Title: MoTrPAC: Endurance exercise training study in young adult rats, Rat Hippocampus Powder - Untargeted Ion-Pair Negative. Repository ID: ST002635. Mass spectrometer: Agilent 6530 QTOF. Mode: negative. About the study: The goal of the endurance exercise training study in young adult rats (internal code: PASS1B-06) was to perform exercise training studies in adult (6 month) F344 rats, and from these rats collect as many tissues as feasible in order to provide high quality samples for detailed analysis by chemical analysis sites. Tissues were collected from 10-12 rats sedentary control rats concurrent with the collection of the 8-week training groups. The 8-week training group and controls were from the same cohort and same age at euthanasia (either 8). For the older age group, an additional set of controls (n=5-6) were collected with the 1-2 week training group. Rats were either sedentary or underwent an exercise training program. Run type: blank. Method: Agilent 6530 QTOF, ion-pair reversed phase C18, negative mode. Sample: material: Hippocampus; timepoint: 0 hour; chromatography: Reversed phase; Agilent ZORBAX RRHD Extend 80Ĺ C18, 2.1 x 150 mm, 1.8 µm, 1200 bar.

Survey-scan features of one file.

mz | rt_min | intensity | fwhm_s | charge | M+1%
581.366 | 15.27 | 8.5e2 | 4 | - | -
1083.724 | 15.27 | 8.3e2 | 9 | - | -
807.021 | 15.27 | 7.5e2 | 12 | - | -
824.607 | 15.29 | 8.0e2 | 21 | - | -
277.217 | 15.29 | 7.6e2 | 7 | - | -
919.022 | 15.31 | 1.1e3 | 59 | - | -
639.325 | 15.32 | 2.1e3 | 6 | 1 | 29
391.207 | 15.32 | 1.6e3 | 5 | - | -
394.181 | 15.32 | 1.1e3 | 11 | - | -
1124.000 | 15.32 | 1.0e3 | 31 | - | -
472.263 | 15.32 | 9.1e2 | 12 | - | -
844.980 | 15.32 | 9.1e2 | 18 | - | -
479.160 | 15.32 | 7.8e2 | 6 | - | -
255.233 | 15.34 | 1.7e3 | 18 | - | -
529.477 | 15.34 | 1.4e3 | 20 | - | -
721.325 | 15.34 | 1.0e3 | 6 | - | -
381.246 | 15.34 | 1.0e3 | 10 | - | -
313.173 | 15.34 | 9.4e2 | 15 | - | -
618.299 | 15.34 | 8.5e2 | 8 | - | -
558.188 | 15.34 | 7.8e2 | 6 | - | -
1023.486 | 15.34 | 7.3e2 | 5 | - | -
351.223 | 15.36 | 1.4e3 | 6 | - | -
812.001 | 15.36 | 9.9e2 | 29 | - | -
473.211 | 15.36 | 8.8e2 | 5 | - | -
321.211 | 15.37 | 1.7e3 | 6 | - | -
405.222 | 15.37 | 1.3e3 | 5 | - | -
607.892 | 15.37 | 9.2e2 | 20 | - | -
669.628 | 15.37 | 8.3e2 | 20 | - | -
397.154 | 15.37 | 6.9e2 | 8 | - | -
339.231 | 15.39 | 1.5e3 | 6 | - | -
368.241 | 15.39 | 9.2e2 | 19 | - | -
131.944 | 15.39 | 7.0e2 | 11 | - | -
493.332 | 15.41 | 8.0e2 | 12 | - | -
616.317 | 15.41 | 7.1e2 | 13 | - | -
312.172 | 15.42 | 1.8e3 | 101 | - | -
585.354 | 15.42 | 1.3e3 | 34 | - | -
473.007 | 15.42 | 1.1e3 | 27 | - | -
912.765 | 15.42 | 8.0e2 | 41 | - | -
838.269 | 15.44 | 2.0e3 | 7 | 1 | 31
753.292 | 15.44 | 1.5e3 | 6 | - | -
923.246 | 15.44 | 1.3e3 | 7 | - | -
223.020 | 15.44 | 1.2e3 | 11 | - | -
395.249 | 15.44 | 1.2e3 | 4 | - | -
1093.201 | 15.44 | 1.1e3 | 6 | - | -
720.987 | 15.44 | 1.1e3 | 52 | - | -
869.274 | 15.44 | 9.9e2 | 42 | - | -
1178.176 | 15.44 | 8.6e2 | 7 | - | -
665.344 | 15.44 | 8.2e2 | 10 | - | -
401.337 | 15.44 | 8.0e2 | 13 | - | -
1008.227 | 15.46 | 1.0e3 | 6 | - | -
662.371 | 15.46 | 8.0e2 | 6 | - | -
692.870 | 15.46 | 8.0e2 | 29 | - | -
457.400 | 15.47 | 1.6e3 | 7 | - | -
395.950 | 15.47 | 1.3e3 | 21 | - | -
352.245 | 15.47 | 9.1e2 | 36 | - | -
491.322 | 15.49 | 1.3e3 | 46 | - | -
444.307 | 15.49 | 1.2e3 | 5 | - | -
417.224 | 15.51 | 1.5e3 | 9 | - | -
828.789 | 15.51 | 9.7e2 | 33 | - | -
420.197 | 15.52 | 1.3e3 | 9 | - | -
502.199 | 15.52 | 1.3e3 | 8 | - | -
298.156 | 15.52 | 1.2e3 | 19 | - | -
483.299 | 15.52 | 9.2e2 | 8 | - | -
628.319 | 15.52 | 7.5e2 | 8 | - | -
313.945 | 15.52 | 7.1e2 | 31 | - | -
424.389 | 15.54 | 1.7e3 | 4 | - | -
526.457 | 15.54 | 1.6e3 | 12 | - | -
529.433 | 15.54 | 1.3e3 | 8 | - | -
313.167 | 15.54 | 1.2e3 | 12 | - | -
640.346 | 15.54 | 1.1e3 | 6 | - | -
307.998 | 15.54 | 1.1e3 | 22 | - | -
827.782 | 15.54 | 7.2e2 | 6 | - | -
643.238 | 15.55 | 2.1e3 | 5 | 1 | 30
728.216 | 15.55 | 2.0e3 | 5 | - | -
1068.125 | 15.55 | 9.6e2 | 6 | - | -
487.385 | 15.55 | 8.4e2 | 9 | - | -
395.261 | 15.55 | 7.1e2 | 5 | - | -
555.287 | 15.57 | 1.7e3 | 6 | - | -
983.144 | 15.57 | 1.4e3 | 5 | - | -
813.196 | 15.57 | 1.3e3 | 5 | - | -
470.213 | 15.59 | 2.0e3 | 4 | - | -
494.330 | 15.59 | 1.9e3 | 16 | - | -
467.241 | 15.59 | 1.1e3 | 4 | - | -
524.297 | 15.59 | 9.3e2 | 10 | - | -
738.834 | 15.59 | 7.7e2 | 28 | - | -
653.857 | 15.59 | 7.7e2 | 24 | - | -
457.317 | 15.60 | 1.2e3 | 6 | - | -
1088.977 | 15.60 | 9.4e2 | 118 | - | -
398.924 | 15.60 | 8.8e2 | 77 | - | -
520.313 | 15.62 | 1.3e3 | 6 | - | -
464.285 | 15.62 | 1.2e3 | 21 | - | -
468.283 | 15.62 | 1.2e3 | 34 | - | -
658.837 | 15.62 | 8.7e2 | 18 | - | -
584.347 | 15.62 | 7.7e2 | 11 | - | -
446.213 | 15.67 | 1.5e3 | 6 | - | -
443.239 | 15.67 | 1.3e3 | 6 | - | -
522.916 | 15.67 | 7.7e2 | 22 | - | -
408.197 | 15.67 | 7.4e2 | 5 | - | -
402.298 | 15.69 | 2.1e3 | 10 | - | -
495.300 | 15.69 | 1.9e3 | 37 | - | -
323.219 | 15.69 | 1.6e3 | 6 | - | -
310.972 | 15.69 | 9.8e2 | 54 | - | -
542.301 | 15.69 | 7.6e2 | 35 | - | -
807.019 | 15.70 | 7.1e2 | 16 | - | -
906.012 | 15.72 | 8.9e2 | 100 | - | -
554.301 | 15.72 | 7.9e2 | 23 | - | -
175.981 | 15.72 | 7.1e2 | 15 | - | -
826.015 | 15.74 | 1.1e3 | 28 | - | -
552.035 | 15.74 | 7.7e2 | 18 | - | -
485.345 | 15.80 | 8.8e2 | 11 | - | -
742.806 | 15.80 | 8.4e2 | 10 | - | -
484.413 | 15.80 | 7.9e2 | 5 | - | -
812.000 | 15.80 | 7.8e2 | 48 | - | -
807.620 | 15.82 | 9.0e2 | 34 | - | -
472.255 | 15.82 | 8.9e2 | 7 | - | -
463.328 | 15.82 | 7.8e2 | 8 | - | -
695.848 | 15.82 | 7.5e2 | 19 | - | -
732.620 | 15.84 | 1.0e3 | 35 | 1 | 44
768.926 | 15.84 | 8.5e2 | 23 | - | -
596.998 | 15.84 | 7.0e2 | 12 | - | -
882.615 | 15.85 | 1.2e3 | 25 | - | -
391.304 | 15.85 | 1.1e3 | 16 | - | -
1083.721 | 15.85 | 1.1e3 | 51 | - | -
347.011 | 15.85 | 1.0e3 | 15 | - | -
495.332 | 15.85 | 7.6e2 | 24 | - | -
574.453 | 15.85 | 7.0e2 | 9 | - | -
332.147 | 15.87 | 7.2e2 | 4 | - | -
806.625 | 15.89 | 1.1e3 | 16 | - | -
467.284 | 15.89 | 8.7e2 | 11 | - | -
388.029 | 15.89 | 7.8e2 | 38 | - | -
596.352 | 15.89 | 7.7e2 | 10 | - | -
618.300 | 15.89 | 7.3e2 | 32 | - | -
868.064 | 15.90 | 2.1e3 | 90 | - | -
115.920 | 15.90 | 7.4e2 | 10 | - | -
494.327 | 15.92 | 1.4e3 | 16 | - | -
729.593 | 15.92 | 9.7e2 | 86 | - | -
913.768 | 15.92 | 8.7e2 | 57 | - | -
995.971 | 15.94 | 9.8e2 | 32 | - | -
790.591 | 15.94 | 9.1e2 | 70 | - | -
126.989 | 15.94 | 8.3e2 | 23 | - | -
760.594 | 15.95 | 7.7e2 | 30 | - | -
499.362 | 15.97 | 1.2e3 | 9 | - | -
706.549 | 15.97 | 7.0e2 | 30 | - | -
750.070 | 15.99 | 1.1e3 | 41 | - | -
801.988 | 15.99 | 7.7e2 | 29 | - | -
441.251 | 16.00 | 1.2e3 | 4 | 1 | 41
1180.193 | 16.00 | 1.2e3 | 9 | - | -
381.230 | 16.00 | 1.1e3 | 4 | - | -
480.309 | 16.00 | 9.5e2 | 10 | - | -
670.329 | 16.02 | 1.9e3 | 8 | - | -
1010.240 | 16.02 | 1.4e3 | 9 | - | -
755.309 | 16.02 | 1.3e3 | 8 | - | -
869.279 | 16.02 | 8.6e2 | 16 | - | -
840.285 | 16.04 | 1.9e3 | 8 | 1 | 38
925.262 | 16.04 | 1.7e3 | 9 | - | -
664.380 | 16.04 | 1.1e3 | 7 | - | -
667.355 | 16.04 | 1.1e3 | 7 | - | -
570.333 | 16.04 | 8.8e2 | 15 | - | -
510.166 | 16.05 | 1.7e3 | 5 | - | -
1095.215 | 16.05 | 1.5e3 | 7 | - | -
697.463 | 16.05 | 1.1e3 | 8 | - | -
778.598 | 16.05 | 1.1e3 | 6 | 1 | 62
467.288 | 16.05 | 8.9e2 | 12 | - | -
893.682 | 16.05 | 7.1e2 | 4 | - | -
700.436 | 16.07 | 1.5e3 | 6 | - | -
671.197 | 16.07 | 1.2e3 | 7 | - | -
671.329 | 16.07 | 1.1e3 | 7 | - | -
782.444 | 16.07 | 7.8e2 | 6 | - | -
589.194 | 16.09 | 1.8e3 | 7 | 1 | 34
668.224 | 16.09 | 1.4e3 | 6 | - | -
437.144 | 16.09 | 1.2e3 | 7 | - | -
923.866 | 16.09 | 9.2e2 | 12 | 1 | 87
785.414 | 16.09 | 8.7e2 | 4 | - | -
703.410 | 16.09 | 8.7e2 | 9 | - | -
1001.841 | 16.09 | 6.9e2 | 7 | - | -
528.474 | 16.10 | 1.4e3 | 6 | - | -
545.280 | 16.10 | 1.3e3 | 14 | - | -
592.168 | 16.10 | 1.1e3 | 9 | - | -
1160.943 | 16.10 | 8.3e2 | 37 | - | -
805.967 | 16.10 | 6.9e2 | 13 | - | -
1173.955 | 16.12 | 9.8e2 | 27 | - | -
439.139 | 16.12 | 6.9e2 | 8 | - | -
669.458 | 16.17 | 1.5e3 | 13 | - | -
729.644 | 16.17 | 7.2e2 | 33 | - | -
1124.208 | 16.19 | 1.8e3 | 38 | - | -
732.454 | 16.19 | 9.6e2 | 9 | - | -
1039.017 | 16.19 | 9.2e2 | 8 | - | -
533.207 | 16.19 | 8.6e2 | 9 | - | -
1066.934 | 16.19 | 8.5e2 | 44 | - | -
559.472 | 16.20 | 1.3e3 | 7 | - | -
527.257 | 16.20 | 1.2e3 | 5 | - | -
451.204 | 16.20 | 8.9e2 | 6 | - | -
393.173 | 16.20 | 7.0e2 | 8 | - | -
585.486 | 16.22 | 1.4e3 | 4 | - | -
530.234 | 16.22 | 9.9e2 | 5 | 1 | 52
537.487 | 16.22 | 8.8e2 | 6 | - | -
615.210 | 16.22 | 7.1e2 | 5 | - | -
718.421 | 16.29 | 1.0e3 | 19 | - | -
298.156 | 16.29 | 9.4e2 | 13 | - | -
807.615 | 16.29 | 8.7e2 | 7 | - | -
